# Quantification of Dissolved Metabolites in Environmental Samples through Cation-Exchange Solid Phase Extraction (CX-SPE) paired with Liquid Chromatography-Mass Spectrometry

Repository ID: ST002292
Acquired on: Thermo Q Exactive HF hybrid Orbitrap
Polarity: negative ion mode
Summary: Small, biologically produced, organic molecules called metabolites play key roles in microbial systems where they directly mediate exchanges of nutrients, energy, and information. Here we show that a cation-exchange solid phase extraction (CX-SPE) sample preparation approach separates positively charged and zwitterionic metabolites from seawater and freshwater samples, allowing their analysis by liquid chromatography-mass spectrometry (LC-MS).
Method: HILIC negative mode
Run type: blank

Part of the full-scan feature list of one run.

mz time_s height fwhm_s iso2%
119.049 551 1.2e5 13 -
99.044 551 5.2e4 21 -
164.035 551 4.7e4 149 -
158.016 551 4.5e4 12 -
84.044 551 4.3e4 7 -
143.070 551 4.3e4 19 -
155.036 551 3.8e4 6 -
90.009 552 2.1e5 4 -
366.036 552 4.5e4 21 -
203.057 552 3.8e4 6 -
143.034 554 1.0e5 15 -
199.098 555 5.1e4 9 -
212.134 556 6.6e4 27 -
94.962 556 5.7e4 54 -
176.082 556 4.7e4 7 -
114.935 557 1.7e5 13 -
179.034 557 9.5e4 13 -
135.044 558 6.4e4 8 -
95.984 558 4.1e4 12 -
192.103 559 6.1e4 14 -
198.954 559 3.8e4 43 -
208.042 559 3.6e4 12 -
61.002 560 1.2e5 11 -
95.028 560 4.9e4 16 -
120.971 560 3.9e4 15 -
170.082 561 3.6e4 10 -
74.993 562 4.5e4 58 -
119.034 562 3.6e4 26 -
184.109 562 3.3e4 24 -
167.053 563 1.2e5 71 -
229.072 563 3.6e4 20 -
339.905 564 8.0e4 54 -
227.023 564 5.4e4 26 -
100.960 564 4.1e4 13 -
171.102 564 3.9e4 29 -
105.045 565 2.0e5 4 -
207.050 565 3.8e4 30 -
242.930 566 1.4e5 9 -
124.001 566 4.0e4 29 -
244.928 567 1.3e5 9 -
200.938 567 3.9e4 9 -
157.086 567 3.5e4 21 -
140.071 568 1.7e5 143 -
107.037 568 3.9e4 11 -
230.105 570 4.7e4 6 -
199.098 570 4.2e4 14 -
238.128 570 3.6e4 20 -
114.935 571 1.6e5 8 -
78.973 571 5.8e4 110 -
227.026 571 5.3e4 8 -
122.035 572 1.7e5 8 -
337.331 572 3.6e4 8 -
243.100 573 4.4e4 29 -
255.100 573 3.9e4 16 -
212.131 574 7.6e4 32 -
297.154 574 6.3e4 18 -
136.862 574 5.3e4 15 -
473.283 574 4.8e4 28 -
187.073 574 4.3e4 14 -
300.980 574 3.4e4 12 -
94.996 575 5.4e4 83 -
122.035 578 1.7e5 5 -
125.899 578 5.5e4 11 -
241.085 578 4.5e4 27 -
158.016 578 4.5e4 20 -
229.084 578 3.7e4 20 -
252.100 578 3.7e4 9 -
121.059 578 3.6e4 42 -
155.035 578 4.4e4 11 -
61.002 579 1.8e5 8 -
61.027 579 7.4e4 30 -
139.975 579 4.7e4 18 -
94.997 579 4.5e4 19 -
90.009 580 2.0e5 8 -
114.935 580 1.7e5 13 -
89.013 580 9.5e4 18 -
243.088 580 7.4e4 9 -
142.040 580 6.3e4 5 -
146.054 580 5.9e4 11 -
178.062 580 5.3e4 16 -
94.004 580 4.9e4 12 -
182.047 580 4.5e4 21 -
227.105 580 4.1e4 12 -
203.056 580 4.0e4 18 -
135.019 580 4.0e4 17 -
132.019 580 3.8e4 17 -
132.039 580 3.6e4 8 -
66.009 581 2.3e5 13 -
108.019 581 1.8e5 19 -
76.003 581 6.2e4 9 -
115.050 581 4.9e4 25 -
137.046 581 4.4e4 24 -
223.073 581 3.8e4 24 -
61.036 582 7.5e4 25 -
61.009 582 3.7e4 13 -
366.036 583 3.5e4 12 -
339.121 584 6.8e4 14 -
168.024 584 4.5e4 10 -
127.025 585 7.5e4 13 -
211.912 585 6.9e4 15 -
94.931 585 6.2e4 24 -
301.998 585 5.0e4 8 -
95.028 585 5.0e4 12 -
185.991 585 3.9e4 8 -
171.102 585 3.6e4 30 -
82.960 585 3.5e4 36 -
79.956 587 1.9e5 47 -
213.010 588 5.9e4 13 -
211.931 588 4.0e4 12 -
117.045 588 3.7e4 10 -
212.134 590 7.2e4 14 -
61.027 591 6.8e4 21 -
116.034 591 3.6e4 6 -
114.935 592 1.5e5 24 -
169.833 592 5.2e4 37 -
138.940 592 3.7e4 5 -
109.941 594 7.3e4 120 -
76.003 595 6.4e4 14 -
117.045 595 5.2e4 10 -
176.057 595 4.0e4 28 -
197.083 595 3.6e4 11 -
172.051 595 3.5e4 9 -
167.836 595 4.2e4 13 -
158.016 595 3.6e4 8 -
138.066 596 1.9e5 25 -
76.987 596 6.5e4 9 -
537.213 596 5.3e4 44 -
199.062 596 4.6e4 11 -
156.066 596 4.1e4 16 -
124.001 596 3.9e4 9 -
147.056 596 3.6e4 16 -
115.014 596 3.5e4 9 -
103.028 596 3.3e4 7 -
212.016 597 6.1e4 36 -
166.014 597 4.4e4 108 -
297.154 597 3.7e4 40 -
94.962 599 5.6e4 32 -
258.922 599 4.6e4 54 -
123.067 599 4.0e4 6 -
97.003 601 3.4e4 9 -
212.018 602 6.8e4 31 -
227.019 602 4.7e4 13 -
61.116 603 1.6e5 9 -
138.940 603 3.4e4 7 -
212.132 604 7.6e4 55 -
94.997 604 5.8e4 26 -
92.927 604 4.4e4 28 -
61.027 605 7.4e4 14 -
108.995 605 4.2e4 157 -
196.064 606 1.1e5 26 -
216.089 607 2.3e5 4 -
201.078 607 2.3e5 4 -
160.062 607 2.3e5 6 -
128.032 607 2.2e5 5 -
173.046 607 2.2e5 6 -
79.956 607 2.1e5 39 -
84.019 607 2.1e5 4 -
178.062 607 2.0e5 5 -
140.046 607 2.0e5 4 -
225.089 607 2.0e5 4 -
134.071 607 2.0e5 8 -
164.046 607 2.0e5 4 -
113.035 607 1.9e5 4 -
114.019 607 1.9e5 39 -
151.062 607 1.9e5 4 -
96.008 607 1.9e5 4 -
67.029 607 1.9e5 6 -
116.024 607 1.9e5 5 -
205.073 607 1.8e5 6 -
191.093 607 1.8e5 6 -
146.035 607 1.8e5 5 -
139.051 607 1.8e5 5 -
135.056 607 1.8e5 4 -
346.872 607 1.7e5 4 -
161.083 607 1.7e5 4 -
210.078 607 1.7e5 9 -
183.067 607 1.7e5 5 -
193.073 607 1.7e5 5 -
165.078 607 1.7e5 4 -
158.047 607 1.6e5 7 -
123.019 607 1.6e5 5 -
174.078 607 1.6e5 4 -
149.083 607 1.6e5 5 -
94.040 607 1.6e5 5 -
191.057 607 1.6e5 4 -
94.004 607 1.6e5 7 -
174.067 607 1.5e5 5 -
94.029 607 1.5e5 144 -
100.003 607 1.5e5 5 -
126.030 607 1.5e5 5 -
178.073 607 1.4e5 8 -
69.008 607 1.4e5 9 -
61.116 607 1.4e5 12 -
228.089 607 1.4e5 5 -
150.030 607 1.4e5 4 -
151.051 607 1.4e5 4 -
255.100 607 1.4e5 8 -
90.970 607 1.4e5 5 -
127.050 607 1.4e5 5 -
134.864 607 1.3e5 6 -
203.093 607 1.3e5 5 -
154.061 607 1.3e5 8 -
164.082 607 1.3e5 6 -
188.057 607 1.3e5 5 -
217.073 607 1.3e5 7 -
162.078 607 1.3e5 16 -
180.078 607 1.3e5 5 -
156.056 607 1.3e5 5 -
120.019 607 1.3e5 4 -
110.024 607 1.3e5 4 -
158.072 607 1.3e5 6 -
188.094 607 1.2e5 5 -
156.996 607 1.2e5 23 -
117.019 607 1.2e5 7 -
243.100 607 1.2e5 7 -
110.043 607 1.2e5 4 -
239.106 607 1.2e5 4 -
138.030 607 1.2e5 4 -
207.088 607 1.2e5 7 -
98.035 607 1.2e5 5 -
230.105 607 1.1e5 8 -
104.024 607 1.1e5 7 -
87.019 607 1.1e5 9 -
137.046 607 1.1e5 7 -
215.093 607 1.1e5 7 -
176.082 607 1.1e5 6 -
204.089 607 1.1e5 9 -
229.084 607 1.1e5 7 -
348.870 607 1.0e5 10 -
110.071 607 1.0e5 8 -
112.014 607 1.0e5 6 -
112.998 607 9.9e4 48 -
177.041 607 9.8e4 7 -
155.036 607 9.7e4 9 -
112.039 607 9.5e4 6 -
128.034 607 9.3e4 21 -
199.073 607 9.3e4 5 -
169.052 607 9.3e4 8 -
237.089 607 9.3e4 10 -
135.030 607 9.2e4 7 -
182.047 607 9.1e4 5 -
135.019 607 9.0e4 9 -
203.057 607 8.6e4 9 -
215.056 607 8.5e4 15 -
190.062 607 8.5e4 5 -
88.003 607 8.1e4 8 -
136.862 607 7.8e4 8 -
93.019 607 7.5e4 7 -
162.030 607 7.4e4 17 -
176.046 607 7.3e4 6 -
251.105 607 7.3e4 7 -
95.060 607 7.1e4 12 -
109.051 607 6.8e4 8 -
158.035 607 6.5e4 21 -
242.105 607 6.5e4 7 -
244.084 607 6.3e4 6 -
231.100 607 6.2e4 9 -
231.088 607 6.2e4 9 -
108.044 607 6.1e4 7 -
112.003 607 6.1e4 5 -
227.023 607 5.9e4 27 -
168.077 607 5.9e4 18 -
229.072 607 5.1e4 44 -
207.051 607 4.8e4 8 -
215.068 607 4.4e4 6 -
239.113 607 4.2e4 238 -
116.034 608 4.0e4 13 -
212.240 608 3.7e4 14 -
473.284 609 3.8e4 19 -
123.901 610 1.4e5 160 -
96.984 611 2.4e5 570 -
108.056 611 1.6e5 18 -
79.029 611 6.4e4 20 -
115.050 611 5.5e4 9 -
138.940 612 3.4e4 8 -
154.087 612 3.3e4 9 -
145.983 612 3.5e4 34 -
95.028 613 5.3e4 33 -
143.070 613 4.3e4 79 -
165.040 614 8.8e4 54 -
157.086 614 3.5e4 25 -
61.027 618 7.5e4 9 -
473.283 620 3.8e4 11 -
114.935 621 1.4e5 11 -
167.053 621 9.1e4 14 -
199.073 621 3.7e4 16 -
99.044 624 3.5e4 39 -
158.016 624 3.4e4 21 -
136.936 626 7.1e4 77 -
61.998 628 7.6e4 90 -
93.019 629 3.7e4 38 -
136.948 630 5.3e4 76 -
312.012 631 1.1e5 103 -
167.053 631 8.1e4 15 -
139.937 631 6.6e4 94 -
212.236 631 5.2e4 11 -
95.028 631 4.1e4 10 -
82.960 631 3.4e4 7 -
215.092 632 1.2e5 11 -
211.912 632 4.3e4 22 -
94.931 632 3.9e4 10 -
158.035 632 3.7e4 44 -
125.899 633 5.2e4 7 -
154.087 633 4.3e4 16 -
146.045 633 3.9e4 38 -
227.093 633 3.7e4 16 -
141.000 634 1.4e5 75 -
337.907 634 1.4e5 121 -
79.029 634 4.4e4 7 -
137.071 634 4.4e4 7 -
139.975 635 4.7e4 86 -
61.017 637 1.9e5 16 -
176.057 637 5.0e4 13 -
210.973 637 4.3e4 4 -
132.995 638 1.6e5 9 -
114.935 638 1.4e5 17 -
197.083 638 3.4e4 7 -
61.027 638 6.8e4 15 -
560.876 638 5.0e4 16 -
124.001 638 3.9e4 112 -
471.944 639 5.9e4 18 -
227.020 639 5.7e4 31 -
147.056 639 3.8e4 13 -
138.019 640 1.6e5 127 -
153.030 640 3.9e4 43 -
121.059 640 3.6e4 14 -
149.082 641 5.5e4 10 -
94.962 641 5.2e4 56 -
180.077 641 4.3e4 29 -
220.084 641 3.7e4 5 -
170.046 641 3.5e4 36 -
300.904 641 3.3e4 14 -
115.003 642 2.0e5 20 -
71.013 642 9.5e4 15 -
111.936 642 3.6e4 68 -
111.008 642 3.5e4 29 -
156.943 644 1.6e5 159 -
95.984 644 5.3e4 6 -
154.087 644 3.6e4 43 -
122.071 645 4.9e4 43 -
199.062 646 3.6e4 21 -
114.935 647 1.3e5 7 -
61.002 647 1.2e5 6 -
167.053 647 5.9e4 5 -
112.014 649 3.9e4 10 -
155.045 649 3.3e4 10 -
95.975 650 1.4e5 189 -
227.021 651 4.8e4 5 -
152.034 651 3.4e4 10 -
94.040 652 4.4e4 32 -
104.034 652 3.9e4 14 -
89.013 653 1.0e5 12 -
223.074 653 3.7e4 24 -
191.093 654 6.8e4 15 -
78.973 654 5.7e4 40 -
151.051 654 5.5e4 46 -
224.094 654 4.3e4 25 -
119.048 654 4.1e4 16 -
199.073 654 4.1e4 19 -
61.027 655 7.5e4 29 -
123.067 655 3.6e4 19 -
218.105 655 3.5e4 32 -
234.922 657 1.0e5 92 -
216.922 657 3.4e4 6 -
233.924 658 1.4e5 80 -
61.116 658 1.4e5 27 -
158.016 658 4.3e4 5 -
116.034 659 4.1e4 52 -
115.014 659 3.6e4 25 -
168.077 659 3.6e4 6 -
167.053 660 5.4e4 30 -
164.065 660 3.8e4 17 -
252.100 660 3.7e4 15 -
149.054 660 3.7e4 13 -
212.134 661 6.0e4 13 -
185.046 662 3.7e4 19 -
93.017 662 3.5e4 19 -
370.869 662 3.5e4 22 -
310.903 662 1.6e5 42 -
292.892 662 1.5e5 73 -
114.935 662 1.4e5 15 -
313.932 662 9.6e4 46 -
227.093 662 4.2e4 20 -
125.071 662 3.7e4 62 -
61.116 663 1.5e5 8 -
227.019 663 4.5e4 5 -
297.153 663 4.2e4 58 -
132.029 663 4.1e4 23 -
61.002 665 7.9e4 6 -
84.044 665 5.0e4 27 -
94.931 665 4.6e4 7 -
395.005 665 3.8e4 9 -
61.017 666 1.4e5 9 -
61.009 666 3.4e4 14 -
227.023 667 5.3e4 41 -
95.028 667 3.9e4 5 -
373.023 669 1.2e5 17 -
212.133 669 6.6e4 17 -
94.997 669 6.2e4 59 -
350.045 669 5.5e4 19 -
